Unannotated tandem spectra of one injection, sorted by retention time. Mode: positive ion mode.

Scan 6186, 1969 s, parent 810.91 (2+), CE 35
736.34[100]
737.02[84]
679.84[48]
680.47[43]
788.08[31]
1164.55[29]
665.83[17]
722.39[17]
1165.56[15]
1065.54[13]
1221.55[13]
793.10[11]
666.52[10]
801.68[9]
1222.61[9]
794.00[8]
723.20[8]
727.67[7]
1066.55[5]
994.46[5]
788.96[4]
995.53[4]
1166.54[3]
538.19[3]
308.30[3]

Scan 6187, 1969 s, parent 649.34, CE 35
519.12[100]
631.81[71]
631.11[55]
557.56[48]
551.17[34]
624.33[33]
415.39[28]
345.52[27]
487.34[25]
402.14[22]
573.60[21]
437.20[21]
621.74[18]
632.63[15]
583.38[12]
599.21[9]

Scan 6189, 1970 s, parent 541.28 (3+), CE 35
737.03[100]
736.43[28]
491.58[14]
510.05[10]
525.87[5]
498.07[5]
680.28[4]

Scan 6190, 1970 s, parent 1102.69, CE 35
665.27[100]
666.27[55]
1084.63[29]
647.29[25]
485.30[20]
648.31[19]
1044.42[19]
1083.55[19]
486.33[18]
607.28[11]
892.41[9]
1043.40[8]
891.48[7]
504.39[6]
989.54[6]
608.27[6]
339.22[5]
971.61[5]
970.62[4]
487.32[4]
598.45[3]
619.47[3]

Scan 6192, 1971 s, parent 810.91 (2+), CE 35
736.56[100]
679.87[29]
680.54[25]
722.74[19]
666.18[15]
1164.54[15]
788.11[14]
737.43[12]
793.24[10]
1165.53[8]
1221.67[8]
1065.43[8]
727.74[6]
1222.64[4]
994.52[4]
794.07[4]
308.28[3]
1066.61[3]

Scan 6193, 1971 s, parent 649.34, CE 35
631.77[100]
599.27[37]
494.73[36]
407.83[21]
296.11[17]
358.99[10]
631.06[8]
478.30[8]
603.11[7]
379.05[6]

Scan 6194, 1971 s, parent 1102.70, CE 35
665.26[100]
666.41[93]
1084.57[39]
485.31[33]
647.33[32]
1044.38[30]
648.31[30]
486.28[22]
1083.54[22]
1043.42[15]
892.39[13]
339.24[11]
607.48[10]
893.50[9]
989.44[9]
971.64[8]
504.36[8]
391.30[7]
891.34[7]
1074.65[6]
608.48[6]
874.36[6]
876.49[5]
970.22[5]
835.03[5]
487.37[4]
875.41[4]
860.63[4]
745.48[3]
923.35[3]
505.16[3]
730.48[3]
633.18[3]
357.34[3]
632.44[3]
746.53[3]

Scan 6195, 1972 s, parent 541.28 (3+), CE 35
736.89[100]
491.63[13]
509.90[7]
525.98[5]
680.31[4]
498.04[3]

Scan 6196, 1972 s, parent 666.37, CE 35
345.20[100]
648.52[75]
505.16[40]
310.24[38]
340.21[28]
486.31[25]
620.33[25]
469.18[24]
487.12[20]
590.09[19]
536.36[19]
525.31[18]
367.28[16]
657.43[15]
649.61[15]
311.19[13]
325.28[11]
397.07[11]
642.64[11]
211.31[11]
457.32[11]
329.16[10]
631.35[9]
519.07[9]
330.21[7]
339.02[7]
595.48[6]
346.51[6]
435.37[5]
638.61[5]
608.05[4]
504.13[3]

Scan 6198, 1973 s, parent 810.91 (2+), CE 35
736.60[100]
680.06[45]
788.19[21]
1164.56[18]
737.49[11]
722.53[10]
1165.50[9]
665.89[8]
1065.42[6]
1221.58[6]
793.21[6]
666.67[5]
681.04[5]
727.70[5]
793.82[4]
994.47[4]
801.76[4]
1222.65[4]
1066.45[3]

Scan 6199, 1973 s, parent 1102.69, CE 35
665.26[100]
666.32[75]
1084.70[38]
647.31[30]
648.37[24]
485.31[22]
1083.59[18]
486.24[18]
1043.43[16]
1044.52[16]
892.45[8]
607.31[8]
339.17[7]
971.43[7]
891.62[6]
608.33[5]
504.24[5]
893.35[5]
514.29[5]
989.52[5]
970.50[4]
746.54[3]
487.32[3]
372.40[3]
619.61[3]
632.44[3]

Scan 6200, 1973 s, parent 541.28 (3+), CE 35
736.84[100]
491.62[15]
737.45[9]
509.88[9]
525.86[6]
680.26[5]
498.13[3]

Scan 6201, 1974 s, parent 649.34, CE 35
631.22[100]
539.78[92]
298.30[78]
335.55[71]
474.31[51]
573.27[37]
210.12[37]
614.03[24]
557.36[16]

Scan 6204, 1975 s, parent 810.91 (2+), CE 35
736.56[100]
679.83[32]
680.56[26]
1164.53[20]
787.86[11]
666.06[11]
723.08[9]
1165.52[9]
1065.50[9]
788.67[9]
737.44[9]
722.38[8]
793.20[8]
1221.54[7]
1222.62[5]
727.60[4]
802.11[4]
1066.46[4]
439.17[3]

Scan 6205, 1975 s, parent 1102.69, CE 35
665.29[100]
666.28[61]
647.31[31]
1084.60[31]
485.41[26]
1083.60[23]
1044.46[18]
486.34[15]
648.37[15]
1043.44[13]
607.35[13]
892.46[12]
339.22[9]
891.39[6]
971.51[6]
598.32[5]
893.20[5]
504.32[5]
988.40[5]
745.70[4]
1074.59[4]
834.36[4]
619.20[3]
970.37[3]
372.22[3]
874.55[3]
989.46[3]
608.33[3]
536.28[3]
599.28[3]

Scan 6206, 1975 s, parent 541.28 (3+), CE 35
736.80[100]
491.58[12]
509.94[7]
680.36[5]
737.45[5]
525.66[4]

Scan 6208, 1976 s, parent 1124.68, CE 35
1066.64[100]
1065.63[69]
1106.67[25]
1105.63[16]
995.64[7]
994.60[6]
1096.76[4]
1038.79[3]

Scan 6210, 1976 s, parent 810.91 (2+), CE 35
736.42[100]
680.05[83]
737.04[81]
788.07[31]
1164.51[24]
1165.55[19]
665.81[15]
793.23[15]
1065.51[14]
680.89[12]
723.12[11]
666.57[10]
1221.60[10]
722.31[10]
801.80[8]
794.07[7]
1222.55[7]
994.38[6]
789.01[6]
671.37[5]
727.63[5]
1066.46[4]
538.14[4]
439.16[3]
1166.57[3]
308.28[3]
728.42[3]

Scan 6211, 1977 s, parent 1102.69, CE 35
665.25[100]
666.31[48]
647.32[31]
1084.68[27]
1083.62[19]
485.31[19]
486.31[16]
648.30[14]
1043.52[14]
1044.43[12]
892.33[10]
607.34[9]
970.56[6]
891.35[5]
339.22[4]
514.45[4]
504.34[4]
893.32[4]
971.52[4]
372.26[4]
632.39[3]
989.50[3]
859.48[3]
988.51[3]
599.36[3]

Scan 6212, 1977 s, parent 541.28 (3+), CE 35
736.69[100]
491.45[14]
737.40[11]
509.87[8]
680.26[5]
525.80[5]
498.13[3]

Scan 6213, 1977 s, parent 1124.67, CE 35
1066.65[100]
1065.65[93]
1106.69[26]
1105.67[22]
995.61[9]
994.60[8]
1096.72[4]
1038.69[4]
863.48[4]

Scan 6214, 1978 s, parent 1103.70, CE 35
666.30[100]
667.39[86]
1085.67[54]
665.32[50]
648.25[27]
486.35[27]
1045.45[23]
649.36[21]
485.46[21]
893.45[18]
647.19[13]
608.18[13]
487.30[11]
1084.54[10]
892.32[9]
990.26[8]
972.67[8]
1044.48[8]
339.15[8]
609.14[7]
876.47[7]
894.31[6]
835.43[6]
357.35[6]
607.21[6]
633.08[6]
514.99[5]
392.38[5]
340.18[5]
861.43[5]
875.53[5]
504.26[4]
714.31[4]
505.20[4]

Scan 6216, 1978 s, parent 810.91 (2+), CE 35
736.59[100]
680.07[50]
722.72[16]
1164.55[15]
788.15[14]
737.41[14]
1221.53[8]
1165.61[7]
665.85[7]
728.03[6]
680.97[6]
1065.48[6]
793.71[6]
801.66[5]
666.53[5]
793.06[5]
1222.53[4]
1066.60[3]
994.52[3]

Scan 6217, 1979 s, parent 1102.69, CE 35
665.33[100]
666.29[54]
1084.58[29]
647.27[26]
1083.56[21]
648.28[19]
485.32[18]
486.22[16]
892.39[12]
1043.40[11]
1044.40[11]
607.35[9]
971.55[7]
891.49[7]
970.58[5]
339.20[4]
608.48[4]
504.29[4]
893.50[4]
746.35[4]
391.30[4]
632.23[3]

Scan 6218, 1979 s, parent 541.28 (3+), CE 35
736.80[100]
491.59[12]
509.95[10]
737.45[7]
680.33[5]
525.80[4]
498.13[4]

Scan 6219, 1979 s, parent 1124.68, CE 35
1066.64[100]
1065.65[43]
1106.66[28]
1105.66[8]
995.70[7]
994.61[4]
1096.65[4]
1038.71[3]

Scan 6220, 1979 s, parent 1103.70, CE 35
666.28[100]
667.31[97]
1085.75[54]
665.20[38]
1045.39[32]
486.23[26]
648.34[23]
649.36[22]
893.40[20]
487.37[19]
485.41[16]
647.32[13]
894.34[12]
1075.68[10]
608.42[10]
607.45[9]
340.28[9]
972.50[8]
339.26[8]
990.59[7]
515.18[6]
747.44[5]
537.56[5]
609.39[4]
748.31[4]
392.34[4]
1085.13[4]
505.31[4]
877.43[4]
1044.63[4]
393.47[3]
745.91[3]
836.63[3]
600.03[3]
1043.40[3]
731.96[3]

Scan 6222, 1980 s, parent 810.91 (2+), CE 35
736.38[100]
737.03[87]
679.83[59]
680.51[42]
1164.52[32]
722.59[29]
788.43[24]
1165.50[18]
665.90[16]
793.13[15]
1221.63[14]
787.82[12]
1065.51[12]
1066.47[8]
1222.55[8]
994.61[8]
666.64[7]
727.72[6]
308.29[6]
801.52[5]
538.46[4]
723.47[4]
439.27[4]
728.69[3]
421.36[3]

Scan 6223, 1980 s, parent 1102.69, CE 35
666.34[100]
665.27[72]
1084.59[36]
648.35[30]
1044.32[30]
485.36[22]
647.27[20]
486.28[20]
1083.75[13]
339.19[10]
608.34[10]
971.53[9]
607.24[8]
892.41[7]
893.46[7]
504.24[6]
1074.68[6]
487.20[6]
340.35[4]
746.35[4]
515.33[4]
875.43[4]
989.52[4]
536.29[3]
599.19[3]
505.30[3]
970.83[3]
860.44[3]

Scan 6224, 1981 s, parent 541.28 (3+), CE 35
736.78[100]
491.66[13]
737.51[9]
509.93[9]
525.81[6]
680.15[4]
498.05[4]

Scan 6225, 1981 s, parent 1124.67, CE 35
1066.69[100]
1065.84[49]
1106.70[26]
1105.81[8]
995.67[7]
1038.69[6]
1096.81[5]
1067.64[4]

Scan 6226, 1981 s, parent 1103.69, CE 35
666.28[100]
1085.65[66]
667.35[66]
665.29[43]
1045.45[38]
648.32[34]
486.32[29]
649.28[22]
487.29[18]
893.48[16]
647.31[15]
485.32[13]
835.08[11]
972.23[10]
608.39[9]
339.18[7]
599.64[6]
621.30[6]
609.37[6]
1075.51[6]
745.99[6]
877.59[5]
894.46[5]
1044.68[5]
747.32[4]
990.21[4]
391.24[4]
515.12[4]
514.25[4]
607.40[4]
634.37[4]
875.82[4]
537.26[4]
373.37[4]
633.32[4]
488.21[3]

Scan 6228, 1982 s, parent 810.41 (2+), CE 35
736.29[100]
737.06[83]
679.89[50]
680.51[47]
1164.54[29]
722.60[27]
788.07[26]
1165.55[17]
1065.53[15]
793.10[14]
666.58[12]
1221.68[12]
665.77[12]
994.47[10]
801.81[9]
1066.50[9]
728.12[8]
788.95[8]
1222.71[5]
793.96[5]
995.49[4]
727.36[4]
723.63[4]
308.26[4]
626.39[4]
681.80[3]
439.23[3]
1359.63[3]
1358.75[3]

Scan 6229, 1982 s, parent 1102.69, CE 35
665.32[100]
666.38[72]
1084.62[36]
647.30[35]
485.35[26]
648.36[22]
1044.42[21]
486.31[16]
1083.58[16]
1043.42[11]
607.28[11]
892.43[10]
971.49[9]
893.39[7]
514.50[6]
339.28[6]
891.53[6]
608.30[6]
536.41[5]
504.27[5]
487.32[4]
970.43[4]
598.41[4]
391.19[3]
858.37[3]
632.23[3]
746.23[3]
989.50[3]
340.27[3]

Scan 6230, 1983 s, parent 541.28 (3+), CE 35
737.02[100]
736.40[20]
491.59[16]
509.90[12]
680.36[8]
526.08[7]
582.97[3]
498.24[3]

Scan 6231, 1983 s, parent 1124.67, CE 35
1066.61[100]
1065.65[78]
1106.65[25]
1105.63[19]
994.66[6]
995.67[6]
1096.65[5]
1038.68[4]
1037.73[3]

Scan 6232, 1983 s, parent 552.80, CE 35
541.77[100]
538.10[65]
533.63[61]
439.11[49]
538.84[44]
519.90[43]
445.42[37]
457.20[37]
481.64[33]
325.29[33]
543.42[32]
473.54[29]
489.04[29]
490.12[29]
426.40[25]
451.22[24]
529.37[20]
425.77[20]
527.64[19]
471.29[18]
495.81[18]
536.27[18]
415.08[18]
539.90[18]
518.54[17]
391.33[17]
362.38[15]
459.65[15]
432.71[14]
472.30[14]
510.46[14]
446.25[14]
542.49[13]
340.33[13]
476.93[13]
509.54[13]

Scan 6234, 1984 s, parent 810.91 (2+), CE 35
736.56[100]
680.09[54]
1164.52[17]
666.11[14]
787.87[13]
737.49[13]
722.69[11]
788.64[10]
1165.47[10]
1221.58[8]
1065.60[7]
793.14[7]
1222.60[6]
727.77[5]
994.54[4]
793.78[4]
681.00[4]
1066.63[4]
801.70[4]

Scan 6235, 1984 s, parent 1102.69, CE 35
665.33[100]
666.33[92]
1084.68[56]
647.32[31]
648.42[31]
485.42[25]
1044.47[24]
486.34[18]
892.37[14]
1083.57[11]
607.35[10]
608.36[10]
339.25[10]
971.54[9]
1043.38[9]
893.48[8]
745.77[7]
391.28[6]
372.29[6]
487.34[5]
891.33[5]
504.36[4]
340.19[4]
633.43[4]
514.35[4]
1074.44[4]
989.50[4]
988.65[4]
860.56[3]
970.42[3]
357.31[3]

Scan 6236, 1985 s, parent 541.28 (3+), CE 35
736.86[100]
491.55[11]
509.93[10]
525.66[5]
498.15[4]
680.24[4]

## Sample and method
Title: Comparison of leaf metabolites among spinach varieties 2
